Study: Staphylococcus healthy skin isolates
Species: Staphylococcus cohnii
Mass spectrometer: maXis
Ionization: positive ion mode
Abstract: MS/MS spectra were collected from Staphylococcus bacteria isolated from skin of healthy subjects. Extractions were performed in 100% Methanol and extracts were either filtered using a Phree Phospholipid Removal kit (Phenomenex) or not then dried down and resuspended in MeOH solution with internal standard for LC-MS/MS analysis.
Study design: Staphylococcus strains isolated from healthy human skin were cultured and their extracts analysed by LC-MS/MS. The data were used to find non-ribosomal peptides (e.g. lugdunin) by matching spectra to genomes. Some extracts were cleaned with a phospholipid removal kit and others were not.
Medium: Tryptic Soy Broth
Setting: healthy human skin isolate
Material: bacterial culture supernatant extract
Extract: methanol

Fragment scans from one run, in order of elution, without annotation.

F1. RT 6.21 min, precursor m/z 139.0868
[80.9473] 8; [95.0875] 14; [109.0791] 7; [121.0744] 25; [139.0843] 100

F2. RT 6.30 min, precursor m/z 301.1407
[238.8996] 43; [246.0873] 100; [281.0429] 37; [298.2192] 69

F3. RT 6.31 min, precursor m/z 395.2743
[287.1143] 18; [395.2792] 100

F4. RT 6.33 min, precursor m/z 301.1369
[84.0795] 57; [166.0070] 34; [246.1512] 42; [249.9786] 51; [261.0342] 65; [276.1085] 30; [282.0632] 48; [299.0694] 100; [299.1692] 36

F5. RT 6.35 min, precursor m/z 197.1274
[140.1042] 6; [169.1328] 20; [178.1769] 7; [197.1245] 100

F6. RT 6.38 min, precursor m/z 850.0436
[245.9375] 10; [307.1183] 12; [391.8839] 12; [416.9259] 15; [675.8538] 10; [675.9786] 17; [807.8832] 26; [808.0060] 100; [808.9868] 27; [850.0428] 40

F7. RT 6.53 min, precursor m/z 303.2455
[95.0815] 16; [109.0879] 10; [124.0395] 9; [127.1499] 8; [211.2023] 100; [212.2060] 11; [213.2074] 8; [246.0653] 7; [285.2399] 57; [286.2353] 7

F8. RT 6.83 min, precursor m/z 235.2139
[120.0828] 100; [196.9440] 49

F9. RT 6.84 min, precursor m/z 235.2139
[230.1071] 1; [235.2171] 100

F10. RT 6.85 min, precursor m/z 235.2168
[123.0836] 9; [235.2130] 100

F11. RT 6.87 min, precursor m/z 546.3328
[263.0439] 48; [264.0540] 10; [319.1055] 40; [320.1027] 13; [375.1699] 100; [376.1717] 11; [431.2314] 44; [432.2357] 9; [487.2940] 73; [488.3020] 19

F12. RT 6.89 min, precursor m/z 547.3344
[228.1339] 10; [263.0462] 35; [319.1056] 30; [320.1157] 12; [375.1696] 46; [376.1758] 16; [431.2241] 24; [487.2945] 100; [488.2991] 29; [509.2710] 16

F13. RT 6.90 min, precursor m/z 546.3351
[129.1020] 10; [202.1128] 9; [263.0440] 40; [319.1102] 38; [320.1069] 14; [375.1736] 99; [431.2291] 61; [487.2962] 100; [488.2971] 48; [489.2967] 10

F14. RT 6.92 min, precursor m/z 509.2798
[115.0601] 6; [147.1136] 5; [279.1136] 6; [290.1059] 5; [327.1971] 13; [373.3512] 6; [440.1038] 6; [487.2007] 5; [490.3097] 5; [509.2767] 100

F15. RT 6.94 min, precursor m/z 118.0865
[118.0836] 100; [118.1170] 6

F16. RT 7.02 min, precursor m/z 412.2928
[109.1062] 30; [111.1119] 26; [126.1252] 30; [164.9260] 26; [267.0788] 30; [284.0909] 27; [299.2512] 92; [300.2466] 36; [301.0701] 33; [301.1185] 100

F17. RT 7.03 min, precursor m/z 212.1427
[85.0993] 55; [86.0956] 45; [109.1022] 50; [111.1120] 61; [166.1205] 61; [170.0836] 61; [183.1567] 33; [184.1444] 71; [193.0724] 37; [212.1460] 100

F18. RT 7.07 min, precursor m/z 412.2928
[81.0696] 16; [98.1067] 15; [207.2096] 22; [225.2180] 17; [284.0759] 19; [299.2599] 32; [300.2649] 17; [301.1110] 100; [357.1450] 15; [410.3694] 15

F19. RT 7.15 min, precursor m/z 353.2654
[101.0459] 13; [293.2676] 18; [326.1742] 6; [331.2603] 15; [331.3021] 22; [341.1295] 11; [353.2704] 100

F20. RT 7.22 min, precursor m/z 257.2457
[131.1004] 17; [197.1302] 34; [257.2437] 100

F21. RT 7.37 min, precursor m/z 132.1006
[86.0973] 42; [132.1004] 100

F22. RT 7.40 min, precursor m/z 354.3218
[97.0951] 20; [193.1608] 16; [194.1602] 16; [212.1688] 17; [247.2512] 19; [320.2701] 17; [331.2525] 20; [331.3043] 100; [337.3137] 16; [350.3186] 15

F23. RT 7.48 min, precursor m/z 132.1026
[86.0880] 21; [87.1013] 17; [118.9623] 7; [132.1036] 100

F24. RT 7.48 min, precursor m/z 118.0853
[117.9386] 28; [117.9537] 16; [118.0818] 100; [118.5394] 20; [118.5756] 11

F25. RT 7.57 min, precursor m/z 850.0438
[245.9187] 14; [299.9192] 10; [362.9288] 10; [460.9977] 9; [461.9720] 10; [635.9517] 10; [675.9781] 25; [807.9482] 18; [807.9988] 100; [809.0273] 13

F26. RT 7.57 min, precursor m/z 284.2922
[228.2325] 10; [284.2922] 100

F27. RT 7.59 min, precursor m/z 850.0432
[216.9575] 11; [299.8721] 12; [299.9215] 11; [563.9717] 11; [583.9672] 12; [655.9750] 15; [675.9839] 11; [808.0030] 100; [809.0100] 19; [809.0474] 16

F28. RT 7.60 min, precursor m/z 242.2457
[81.0595] 100; [156.0424] 53

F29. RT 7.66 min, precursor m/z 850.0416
[205.0925] 9; [250.9174] 10; [371.0934] 11; [431.9428] 12; [655.9684] 9; [675.9764] 13; [807.7961] 12; [808.0009] 100; [809.0057] 13; [850.0482] 53

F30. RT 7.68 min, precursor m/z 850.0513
[247.9259] 10; [249.8884] 12; [297.9320] 11; [612.9700] 11; [675.9885] 16; [676.9534] 13; [808.0012] 100; [808.0721] 13; [809.0002] 25; [850.0489] 46

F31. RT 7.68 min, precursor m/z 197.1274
[180.1034] 7; [197.1264] 100

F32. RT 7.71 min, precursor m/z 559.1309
[165.9274] 7; [224.0567] 5; [260.9028] 7; [285.0226] 7; [301.0242] 6; [301.0528] 6; [371.1004] 8; [373.0904] 12; [374.0935] 8; [559.1346] 100

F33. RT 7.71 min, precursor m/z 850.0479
[175.9832] 9; [299.9280] 13; [403.9514] 9; [655.9819] 9; [675.9846] 24; [807.6841] 9; [808.0005] 100; [808.9791] 20; [809.0356] 12; [850.0403] 48

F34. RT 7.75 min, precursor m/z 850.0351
[186.1300] 10; [209.0647] 9; [291.9350] 9; [389.1932] 11; [644.3748] 10; [655.9883] 18; [675.9784] 26; [807.9424] 16; [808.0057] 100; [809.0146] 24

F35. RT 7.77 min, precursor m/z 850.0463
[223.0912] 13; [319.9250] 14; [336.1345] 11; [451.9476] 14; [484.9639] 10; [563.9791] 24; [633.8902] 10; [807.8755] 21; [807.9993] 100; [850.0468] 62

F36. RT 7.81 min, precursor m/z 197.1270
[154.9671] 8; [197.1273] 100

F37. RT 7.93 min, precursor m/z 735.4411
[245.1207] 2; [324.1071] 3; [325.1502] 3; [381.2938] 20; [382.2963] 3; [457.2538] 3; [565.5112] 3; [602.3558] 3; [733.4070] 3; [735.4467] 100

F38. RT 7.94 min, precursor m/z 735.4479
[233.1233] 3; [240.0995] 3; [316.1408] 5; [381.2204] 3; [381.3029] 21; [602.3433] 3; [695.8728] 4; [731.5311] 3; [733.4505] 5; [735.4409] 100

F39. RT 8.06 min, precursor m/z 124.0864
[123.0924] 14; [123.1202] 13; [124.0357] 18; [124.0853] 100

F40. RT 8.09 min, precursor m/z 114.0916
[114.0936] 100; [114.3815] 5

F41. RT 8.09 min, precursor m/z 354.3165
[95.0118] 24; [99.0601] 50; [117.0731] 32; [125.1296] 26; [135.0863] 30; [314.2382] 23; [331.3005] 100; [332.2945] 30; [333.3042] 35; [349.3162] 36

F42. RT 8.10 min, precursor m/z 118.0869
[118.0691] 26; [118.0875] 100; [118.3513] 5

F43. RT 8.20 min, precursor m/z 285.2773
[94.0802] 9; [97.0970] 9; [109.1019] 10; [115.0789] 7; [201.1767] 8; [209.1941] 12; [228.8937] 8; [229.0466] 9; [245.1093] 7; [285.2737] 100

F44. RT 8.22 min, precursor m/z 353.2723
[99.0607] 10; [137.0574] 21; [179.1026] 15; [221.2289] 14; [313.2700] 12; [319.3145] 12; [331.2812] 15; [332.2977] 13; [351.1624] 12; [353.2702] 100

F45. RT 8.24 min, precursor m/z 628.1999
[223.0614] 68; [225.0406] 24; [285.0126] 29; [297.0789] 30; [355.0685] 66; [371.0992] 100; [372.1007] 66; [373.0977] 25; [445.1262] 37; [446.1239] 23

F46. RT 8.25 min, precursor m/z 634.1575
[175.1036] 60; [286.0315] 57; [287.0138] 60; [307.1844] 55; [353.2741] 100; [356.0719] 70; [373.0906] 51; [374.1079] 57; [446.0580] 88; [599.5816] 64

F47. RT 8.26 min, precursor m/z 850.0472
[186.1004] 11; [195.1163] 14; [284.8208] 12; [299.8936] 11; [306.7986] 10; [348.9665] 11; [411.9390] 9; [808.0050] 100; [809.0492] 17; [850.0349] 41

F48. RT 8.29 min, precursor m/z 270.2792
[149.1227] 100; [211.1442] 49; [243.1969] 59; [252.2735] 49

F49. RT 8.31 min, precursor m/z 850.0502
[228.8871] 6; [245.9422] 6; [319.9339] 7; [321.9092] 7; [523.9678] 6; [655.9899] 7; [675.9821] 16; [735.3533] 6; [808.0071] 100; [809.0118] 21

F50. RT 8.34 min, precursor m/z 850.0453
[320.9228] 14; [339.9502] 14; [496.3037] 13; [675.9858] 19; [808.0049] 100; [808.9857] 13; [809.0126] 16; [809.9871] 29; [835.4190] 13; [850.0541] 38

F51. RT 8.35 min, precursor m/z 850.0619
[268.9192] 10; [360.0248] 12; [449.9660] 10; [543.9614] 16; [583.9633] 11; [635.9733] 11; [675.9634] 18; [807.8837] 11; [808.0026] 100; [808.9993] 32

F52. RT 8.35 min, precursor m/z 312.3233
[99.0765] 88; [184.8882] 92; [270.1099] 49; [270.2635] 100; [271.2567] 47; [271.9854] 51; [291.1736] 55; [292.7048] 22; [310.2997] 69

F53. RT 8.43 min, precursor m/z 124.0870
[123.0891] 17; [124.0132] 6; [124.0568] 7; [124.0872] 100

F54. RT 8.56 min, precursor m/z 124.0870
[123.0891] 11; [124.0577] 10; [124.0853] 100; [124.4375] 2

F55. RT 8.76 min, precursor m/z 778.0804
[175.1218] 26; [225.9242] 22; [337.9398] 24; [348.0118] 21; [434.9463] 21; [561.9601] 72; [565.9309] 20; [581.9677] 25; [693.9932] 100; [736.0310] 47

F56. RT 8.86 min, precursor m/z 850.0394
[267.9910] 6; [431.9653] 6; [451.9478] 9; [467.3749] 7; [675.9537] 9; [807.8680] 9; [807.9210] 12; [808.0023] 100; [808.9883] 17; [850.0486] 25

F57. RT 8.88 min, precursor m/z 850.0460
[245.9373] 12; [461.9884] 7; [543.9599] 11; [635.9432] 8; [675.9698] 14; [807.8748] 9; [807.9966] 100; [808.9438] 7; [808.9982] 26; [850.0571] 23

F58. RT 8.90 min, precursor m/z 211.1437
[98.0591] 9; [113.0598] 7; [171.1389] 7; [183.1460] 19; [211.1406] 100

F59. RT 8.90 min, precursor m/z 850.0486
[227.9212] 8; [319.9330] 10; [543.9440] 8; [656.9701] 10; [675.9780] 26; [807.8701] 18; [808.0009] 100; [809.0000] 35; [810.0189] 9; [850.0538] 52

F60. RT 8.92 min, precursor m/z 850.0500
[246.9215] 8; [339.9367] 9; [561.9662] 8; [655.9771] 8; [675.9710] 15; [807.8651] 10; [808.0016] 100; [809.0050] 31; [809.9937] 11; [850.0513] 27
